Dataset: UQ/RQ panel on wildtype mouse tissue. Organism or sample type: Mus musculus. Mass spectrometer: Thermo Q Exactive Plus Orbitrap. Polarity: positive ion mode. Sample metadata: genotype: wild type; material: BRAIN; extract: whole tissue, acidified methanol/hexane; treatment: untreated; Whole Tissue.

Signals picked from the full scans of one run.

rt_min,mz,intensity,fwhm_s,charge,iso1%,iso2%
9.91,796.033,2.2e4,6,-,-,-
9.91,839.428,2.6e4,6,-,-,-
9.91,869.476,2.5e4,7,-,-,-
9.91,625.404,2.0e4,2,-,-,-
9.91,943.414,6.5e4,4,-,-,-
9.91,945.392,6.0e4,10,-,-,-
9.91,866.469,4.4e4,2,1,49,-
9.91,825.482,3.0e4,3,-,-,-
9.91,829.541,2.7e4,1,-,-,-
9.91,822.600,2.5e4,1,1,59,-
9.91,965.402,2.5e4,3,-,-,-
9.92,937.473,3.7e4,1,-,-,-
9.92,903.572,3.0e4,1,-,-,-
9.92,847.484,2.8e4,3,-,-,-
9.92,761.877,2.3e4,3,-,-,-
9.92,819.584,2.3e4,3,-,-,-
9.92,867.463,2.7e4,2,-,-,-
9.92,848.460,4.6e4,5,-,-,-
9.93,822.609,3.2e4,2,-,-,-
9.93,972.447,2.1e4,1,-,-,-
9.93,975.442,2.0e4,1,-,-,-
9.93,861.546,5.4e4,9,-,-,-
9.93,917.405,2.2e4,3,-,-,-
9.93,911.559,2.1e4,1,-,-,-
9.93,820.602,3.9e4,10,-,-,-
9.93,907.509,2.3e4,1,-,-,-
9.93,906.624,2.9e4,6,-,-,-
9.93,863.517,2.7e4,3,-,-,-
9.94,771.517,5.4e4,3,-,-,-
9.94,822.456,2.7e4,4,-,-,-
9.94,782.024,2.3e4,11,-,-,-
9.94,974.439,1.9e4,2,-,-,-
9.94,894.466,3.8e4,4,-,-,-
9.94,923.482,2.2e4,4,-,-,-
9.94,799.559,2.0e4,1,-,-,-
9.94,862.544,4.0e4,2,-,-,-
9.94,803.434,3.3e4,1,-,-,-
9.94,886.549,5.2e4,3,-,-,-
9.94,932.460,2.6e4,2,-,-,-
9.94,926.457,2.4e4,2,-,-,-
9.94,865.462,2.8e4,4,-,-,-
9.94,761.303,2.8e4,6,-,-,-
9.94,972.465,2.4e4,2,-,-,-
9.95,815.696,7.6e4,2,-,-,-
9.95,889.595,4.3e4,2,-,-,-
9.95,829.541,3.2e4,2,-,-,-
9.95,912.447,2.9e4,3,-,-,-
9.95,691.510,2.1e4,3,-,-,-
9.95,761.361,2.1e4,1,-,-,-
9.95,718.550,6.6e4,8,-,-,-
9.95,877.567,3.8e4,6,-,-,-
9.95,996.507,2.6e4,3,-,-,-
9.95,831.556,2.4e4,1,-,-,-
9.95,911.570,2.0e4,1,-,-,-
9.95,902.560,5.6e4,3,-,-,-
9.95,820.585,2.4e4,1,-,-,-
9.95,797.012,2.2e4,2,-,-,-
9.96,846.483,3.1e4,2,-,-,-
9.96,863.529,3.1e4,1,-,-,-
9.96,840.435,3.0e4,7,-,-,-
9.96,822.598,3.0e4,3,-,-,-
9.96,990.462,2.7e4,3,-,-,-
9.96,823.461,2.1e4,1,-,-,-
9.96,996.514,2.1e4,2,-,-,-
9.96,932.485,2.2e4,1,-,-,-
9.96,931.473,2.1e4,1,-,-,-
9.97,844.451,4.0e4,1,-,-,-
9.97,843.448,2.8e4,1,-,-,-
9.97,899.491,2.0e4,3,-,-,-
9.97,825.462,2.6e4,1,1,69,-
9.97,831.566,2.8e4,5,-,-,-
9.97,911.559,2.7e4,2,-,-,-
9.97,708.540,2.6e4,3,-,-,-
9.97,761.877,2.2e4,1,-,-,-
9.98,822.616,3.3e4,2,-,-,-
9.98,840.441,2.2e4,2,-,-,-
9.98,842.431,2.0e4,2,-,-,-
9.98,891.615,5.9e4,1,-,-,-
9.98,902.592,5.1e4,1,-,-,-
9.98,886.575,4.9e4,1,-,-,-
9.98,877.554,3.7e4,2,-,-,-
9.98,844.475,3.5e4,2,-,-,-
9.98,967.488,3.2e4,1,-,-,-
9.98,761.360,2.2e4,3,-,-,-
9.98,691.511,2.1e4,4,-,-,-
9.98,902.567,4.7e4,3,1,63,-
9.98,879.509,2.6e4,3,-,-,-
9.98,845.482,2.5e4,4,-,-,-
9.99,914.461,2.7e4,2,-,-,-
9.99,942.490,4.1e4,2,-,-,-
9.99,799.553,2.6e4,1,-,-,-
9.99,865.443,1.9e4,2,-,-,-
9.99,773.607,6.2e4,2,-,-,-
9.99,861.534,4.7e4,3,-,-,-
9.99,866.443,3.3e4,2,-,-,-
9.99,837.423,2.2e4,2,-,-,-
10.00,863.525,3.4e4,2,-,-,-
10.00,870.465,2.0e4,1,-,-,-
10.00,819.600,4.4e4,6,-,-,-
10.00,943.489,2.4e4,3,-,-,-
10.01,795.571,4.5e4,7,-,-,-
10.01,944.579,3.4e4,1,-,-,-
10.01,800.547,3.9e4,1,-,-,-
10.01,773.595,4.2e4,2,-,-,-
10.01,808.080,3.4e4,3,1,64,-
10.01,783.064,3.1e4,1,-,-,-
10.01,815.532,2.7e4,3,-,-,-
10.01,967.538,2.2e4,2,-,-,-
10.02,920.566,6.7e4,4,-,-,-
10.02,797.089,3.5e4,3,-,-,-
10.02,867.555,2.8e4,1,-,-,-
10.02,862.535,7.4e4,6,-,-,-
10.02,861.521,5.9e4,2,-,-,-
10.02,868.576,3.6e4,3,-,-,-
10.02,912.448,2.5e4,4,-,-,-
10.02,912.598,2.1e4,4,-,-,-
10.02,965.521,3.0e4,3,-,-,-
10.02,821.585,3.0e4,3,-,-,-
10.02,852.457,2.4e4,2,-,-,-
10.03,966.543,4.3e4,3,-,-,-
10.03,986.541,3.5e4,1,-,-,-
10.03,933.545,3.5e4,3,-,-,-
10.03,930.520,2.9e4,2,-,-,-
10.03,723.502,2.3e4,5,-,-,-
10.03,929.489,5.7e4,3,-,-,-
10.03,842.564,5.6e4,1,-,-,-
10.03,928.467,5.5e4,2,-,-,-
10.03,896.532,4.2e4,1,-,-,-
10.03,857.578,4.2e4,4,-,-,-
10.03,898.558,3.7e4,1,-,-,-
10.03,835.512,3.5e4,1,-,-,-
10.03,906.503,2.4e4,4,-,-,-
10.03,819.584,7.3e4,3,-,-,-
10.03,968.561,4.8e4,4,1,48,-
10.03,794.060,4.3e4,3,-,-,-
10.03,863.535,3.7e4,3,-,-,-
10.03,783.066,3.7e4,2,-,-,-
10.03,970.469,3.6e4,1,-,-,-
10.03,821.573,3.0e4,1,-,-,-
10.03,806.061,2.6e4,3,-,-,-
10.03,996.473,2.2e4,1,-,-,-
10.03,954.478,2.2e4,1,-,-,-
10.03,864.477,2.2e4,2,-,-,-
10.03,893.527,6.8e4,3,-,-,-
10.03,782.273,3.0e4,6,-,-,-
10.03,987.522,2.3e4,1,-,-,-
10.03,856.573,7.5e4,4,-,-,-
10.03,931.525,7.5e4,3,1,57,-
10.03,903.503,6.9e4,1,-,-,-
10.03,861.513,6.6e4,5,-,-,-
10.03,900.582,5.5e4,3,-,-,-
10.03,822.519,3.3e4,2,-,-,-
10.03,867.551,3.3e4,1,-,-,-
10.03,921.558,2.5e4,2,-,-,-
10.03,938.447,2.3e4,1,-,-,-
10.03,939.467,2.1e4,1,-,-,-
10.04,913.457,2.7e4,4,1,87,-
10.04,770.059,3.4e4,3,1,27,-
10.04,870.447,3.3e4,5,-,-,-
10.04,906.626,3.1e4,2,-,-,-
10.04,619.309,2.4e4,2,-,-,-
10.04,807.069,2.4e4,3,-,-,-
10.04,784.074,2.3e4,2,-,-,-
10.04,986.522,1.9e4,1,-,-,-
10.04,877.581,6.1e4,1,-,-,-
10.04,773.530,5.8e4,1,-,-,-
10.04,964.526,4.8e4,4,-,-,-
10.04,891.477,4.4e4,4,-,-,-
10.04,783.462,2.7e4,2,-,-,-
10.04,926.505,2.2e4,1,-,-,-
10.04,967.538,2.1e4,1,-,-,-
10.05,855.582,4.7e4,4,-,-,-
10.05,857.601,4.8e4,2,-,-,-
10.05,842.574,4.5e4,1,-,-,-
10.05,779.587,4.6e4,1,-,-,-
10.06,934.521,6.0e4,2,1,62,-
10.06,889.580,3.8e4,2,-,-,-
10.06,962.547,2.5e4,2,-,-,-
10.06,956.504,2.4e4,2,-,-,-
10.06,816.688,2.4e4,2,-,-,-
10.06,845.526,4.2e4,2,-,-,-
10.06,872.562,5.2e4,1,-,-,-
10.06,896.474,4.3e4,2,-,-,-
10.06,897.485,5.0e4,4,-,-,-
10.06,903.600,4.8e4,1,-,-,-
10.06,898.501,3.3e4,1,-,-,-
10.06,923.499,2.5e4,6,1,90,-
10.06,901.535,2.2e4,2,-,-,-
10.07,846.538,7.5e4,2,1,51,-
10.07,815.694,7.2e4,9,-,-,-
10.07,891.644,5.1e4,2,-,-,-
10.07,947.565,2.2e4,1,-,-,-
10.07,906.611,3.4e4,5,-,-,-
10.07,925.513,4.3e4,3,1,60,-
10.07,764.408,3.0e4,3,-,-,-
10.07,866.467,2.7e4,2,-,-,-
10.07,748.421,5.1e4,2,-,-,-
10.07,801.553,5.1e4,2,-,-,-
10.07,803.467,4.0e4,2,-,-,-
10.07,743.538,4.8e4,21,-,-,-
